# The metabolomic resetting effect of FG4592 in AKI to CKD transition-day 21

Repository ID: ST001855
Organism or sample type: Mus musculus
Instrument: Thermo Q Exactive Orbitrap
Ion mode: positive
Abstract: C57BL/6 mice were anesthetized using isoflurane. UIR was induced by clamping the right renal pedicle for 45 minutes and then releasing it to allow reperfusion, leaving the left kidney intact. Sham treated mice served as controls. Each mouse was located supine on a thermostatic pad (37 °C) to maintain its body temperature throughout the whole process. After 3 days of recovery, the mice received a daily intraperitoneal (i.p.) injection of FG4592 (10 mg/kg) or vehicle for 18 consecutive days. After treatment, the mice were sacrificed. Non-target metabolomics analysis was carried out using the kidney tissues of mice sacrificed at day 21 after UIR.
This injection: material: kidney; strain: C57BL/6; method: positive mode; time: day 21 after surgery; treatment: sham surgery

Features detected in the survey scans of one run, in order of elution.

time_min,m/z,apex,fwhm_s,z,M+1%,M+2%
12.52,142.0,1.1e6,7,-,-,-
12.52,224.0,1.0e6,40,-,-,-
12.52,462.3,1.0e6,5,-,-,-
12.52,111.5,1.0e6,39,-,-,-
12.52,90.5,7.5e5,12,-,-,-
12.52,156.0,7.2e5,6,-,-,-
12.52,183.0,7.0e5,36,-,-,-
12.52,223.1,5.8e5,217,-,-,-
12.52,113.0,5.2e5,39,-,-,-
12.52,194.1,4.0e5,16,-,-,-
12.52,140.1,3.3e5,13,-,-,-
12.52,263.2,2.7e5,35,-,-,-
12.52,578.3,2.6e5,13,-,-,-
12.54,288.3,3.1e6,4,-,-,-
12.54,157.0,2.5e6,7,-,-,-
12.54,137.0,1.9e6,16,-,-,-
12.54,181.0,1.5e6,6,-,-,-
12.54,463.3,1.5e6,4,-,-,-
12.54,128.1,1.2e6,10,-,-,-
12.54,424.3,1.1e6,7,-,-,-
12.54,120.1,9.4e5,6,-,-,-
12.54,351.2,7.3e5,7,-,-,-
12.54,141.1,7.2e5,9,-,-,-
12.54,286.3,7.2e5,7,-,-,-
12.54,547.3,6.7e5,10,-,-,-
12.54,200.1,6.2e5,6,-,-,-
12.54,94.0,5.0e5,19,-,-,-
12.54,200.0,4.3e5,43,-,-,-
12.54,112.5,3.9e5,9,-,-,-
12.54,235.1,3.3e5,13,-,-,-
12.56,405.3,4.0e6,7,-,-,-
12.56,313.2,3.9e6,6,1,21,-
12.56,340.2,2.3e6,15,-,-,-
12.56,135.1,1.1e6,6,-,-,-
12.56,308.3,1.1e6,6,1,33,24
12.56,474.3,1.1e6,7,-,-,-
12.56,187.1,5.6e5,42,-,-,-
12.56,277.2,5.4e5,9,-,-,-
12.56,260.2,5.2e5,9,-,-,-
12.56,142.1,4.3e5,7,-,-,-
12.56,165.1,3.4e5,33,-,-,-
12.56,125.1,2.7e5,16,-,-,-
12.56,183.1,2.5e5,13,-,-,-
12.59,253.2,4.8e6,6,-,-,-
12.59,111.0,3.0e6,6,-,-,-
12.59,653.3,2.8e6,9,1,44,-
12.59,329.2,2.4e6,7,-,-,-
12.59,406.3,2.2e6,9,-,-,-
12.59,171.1,2.1e6,12,-,-,-
12.59,284.3,1.9e6,9,-,-,-
12.59,158.2,1.7e6,6,-,-,-
12.59,887.4,1.7e6,10,1,52,-
12.59,193.2,1.6e6,6,1,20,-
12.59,255.1,1.4e6,10,-,-,-
12.59,273.1,1.3e6,16,-,-,-
12.59,574.4,1.2e6,6,-,-,-
12.59,175.1,1.1e6,7,-,-,-
12.59,285.2,1.0e6,9,-,-,-
12.59,257.3,9.6e5,12,-,-,-
12.59,436.3,9.5e5,6,-,-,-
12.59,573.4,9.4e5,9,1,27,-
12.59,159.1,8.3e5,7,-,-,-
12.59,188.1,7.2e5,9,-,-,-
12.59,271.2,6.0e5,7,-,-,-
12.59,158.1,5.5e5,15,-,-,-
12.59,267.2,5.5e5,10,-,-,-
12.59,587.2,5.2e5,6,-,-,-
12.59,448.3,4.8e5,4,-,-,-
12.59,165.1,4.3e5,6,-,-,-
12.59,269.1,4.1e5,10,-,-,-
12.59,287.1,4.1e5,15,-,-,-
12.59,133.1,3.9e5,13,-,-,-
12.59,313.3,3.8e5,18,-,-,-
12.59,719.4,3.8e5,6,-,-,-
12.59,282.3,3.7e5,12,-,-,-
12.59,175.1,3.6e5,7,-,-,-
12.59,389.3,2.7e5,7,-,-,-
12.59,781.4,2.6e5,13,-,-,-
12.62,791.4,3.9e6,9,1,47,17
12.62,989.4,2.3e6,7,1,49,21
12.62,211.2,1.9e6,9,1,17,-
12.62,113.0,1.6e6,18,-,-,-
12.62,309.1,1.4e6,9,-,-,-
12.62,114.1,1.4e6,13,-,-,-
12.62,127.0,1.2e6,31,-,-,-
12.62,128.1,1.0e6,16,-,-,-
12.62,391.3,8.4e5,9,-,-,-
12.62,129.1,8.2e5,9,-,-,-
12.62,130.1,7.6e5,4,-,-,-
12.62,229.2,7.6e5,9,-,-,-
12.62,237.1,7.4e5,7,-,-,-
12.62,387.3,7.1e5,7,-,-,-
12.62,617.2,5.9e5,15,-,-,-
12.62,711.4,5.9e5,7,-,-,-
12.62,635.3,5.6e5,7,-,-,-
12.62,199.2,5.6e5,9,-,-,-
12.62,107.1,5.6e5,30,-,-,-
12.62,569.4,5.3e5,7,-,-,-
12.62,365.3,4.7e5,7,-,-,-
12.62,138.1,4.4e5,89,-,-,-
12.62,146.1,4.4e5,76,-,-,-
12.62,387.3,4.3e5,13,-,-,-
12.62,270.3,4.0e5,10,-,-,-
12.62,485.2,3.8e5,9,-,-,-
12.62,206.1,3.5e5,30,-,-,-
12.62,287.1,3.4e5,13,-,-,-
12.62,165.1,3.0e5,7,-,-,-
12.64,214.3,5.1e6,6,-,-,-
12.64,339.2,3.2e6,7,-,-,-
12.64,111.0,2.9e6,7,-,-,-
12.64,193.1,1.7e6,7,1,18,-
12.64,323.1,1.4e6,9,-,-,-
12.64,156.1,1.4e6,19,-,-,-
12.64,287.3,7.4e5,7,-,-,-
12.64,119.1,6.8e5,10,-,-,-
12.64,283.1,5.7e5,9,-,-,-
12.64,799.4,5.3e5,12,1,44,-
12.64,356.4,5.1e5,21,-,-,-
12.64,909.5,4.6e5,7,-,-,-
12.64,237.1,4.3e5,13,-,-,-
12.64,141.1,3.9e5,12,-,-,-
12.64,388.3,3.6e5,12,-,-,-
12.64,225.1,3.4e5,13,-,-,-
12.64,154.1,3.4e5,34,-,-,-
12.64,145.1,3.1e5,13,-,-,-
12.64,701.4,2.9e5,6,-,-,-
12.64,143.1,2.9e5,9,-,-,-
12.66,333.3,4.1e6,9,-,-,-
12.66,339.2,3.1e6,6,-,-,-
12.66,192.1,1.4e6,6,-,-,-
12.66,84.1,1.2e6,25,-,-,-
12.66,91.9,8.6e5,7,-,-,-
12.66,338.3,8.1e5,21,-,-,-
12.66,141.1,6.9e5,19,-,-,-
12.66,388.3,5.7e5,9,-,-,-
12.66,309.2,3.9e5,10,-,-,-
12.66,650.4,3.8e5,13,-,-,-
12.66,142.1,2.4e5,19,-,-,-
12.66,135.1,2.4e5,31,-,-,-
12.69,486.3,2.7e6,6,1,30,-
12.69,137.0,1.8e6,19,-,-,-
12.69,228.3,1.8e6,6,-,-,-
12.69,223.1,1.2e6,6,-,-,-
12.69,128.1,1.0e6,9,-,-,-
12.69,250.2,6.7e5,6,-,-,-
12.69,260.2,5.7e5,9,-,-,-
12.69,152.1,2.6e5,24,-,-,-
12.69,509.3,2.5e5,46,-,-,-
12.69,636.4,2.4e5,33,-,-,-
12.71,111.1,1.1e6,12,-,-,-
12.71,110.5,7.5e5,7,-,-,-
12.71,112.5,3.3e5,18,-,-,-
12.71,174.1,3.0e5,15,-,-,-
12.71,185.1,2.9e5,31,-,-,-
12.71,191.1,2.5e5,15,-,-,-
12.71,282.3,2.3e5,6,-,-,-
12.74,278.2,3.5e6,7,1,25,-
12.74,302.3,2.0e6,9,-,-,-
12.74,295.2,1.5e6,12,-,-,-
12.74,296.2,1.2e6,4,-,-,-
12.74,181.1,1.1e6,7,-,-,-
12.74,525.4,7.3e5,28,-,-,-
12.74,468.3,7.3e5,7,-,-,-
12.74,163.0,5.8e5,7,-,-,-
12.74,195.1,2.9e5,16,-,-,-
12.74,217.2,2.4e5,15,-,-,-
12.76,407.3,4.8e6,6,1,22,-
12.76,118.1,4.8e6,13,-,-,-
12.76,585.4,4.2e6,6,-,-,-
12.76,389.3,3.4e6,7,-,-,-
12.76,258.3,2.1e6,7,-,-,-
12.76,973.4,1.8e6,4,1,59,-
12.76,775.4,1.5e6,6,1,56,-
12.76,114.1,1.3e6,9,-,-,-
12.76,391.3,1.2e6,20,-,-,-
12.76,619.3,1.0e6,6,-,-,-
12.76,871.4,1.0e6,4,-,-,-
12.76,147.1,9.1e5,9,-,-,-
12.76,482.4,8.4e5,6,-,-,-
12.76,436.3,7.2e5,7,-,-,-
12.76,272.3,5.7e5,12,-,-,-
12.76,224.1,5.3e5,17,-,-,-
12.76,184.1,5.0e5,9,-,-,-
12.76,158.1,5.0e5,65,-,-,-
12.76,197.1,4.3e5,7,-,-,-
12.76,180.1,3.6e5,6,-,-,-
12.76,169.1,3.1e5,16,-,-,-
12.76,418.3,3.0e5,7,-,-,-
12.76,787.7,3.0e5,13,-,-,-
12.76,428.2,2.9e5,6,-,-,-
12.76,488.4,2.4e5,9,-,-,-
12.76,211.2,2.4e5,12,-,-,-
12.76,426.3,2.4e5,9,-,-,-
12.79,280.2,3.2e6,78,1,10,10
12.79,759.6,2.7e6,28,1,40,23
12.79,464.3,2.1e6,7,1,27,-
12.79,330.3,1.5e6,7,1,33,-
12.79,128.1,1.1e6,14,-,-,-
12.79,209.1,7.7e5,7,-,-,-
12.79,784.6,6.7e5,15,-,-,-
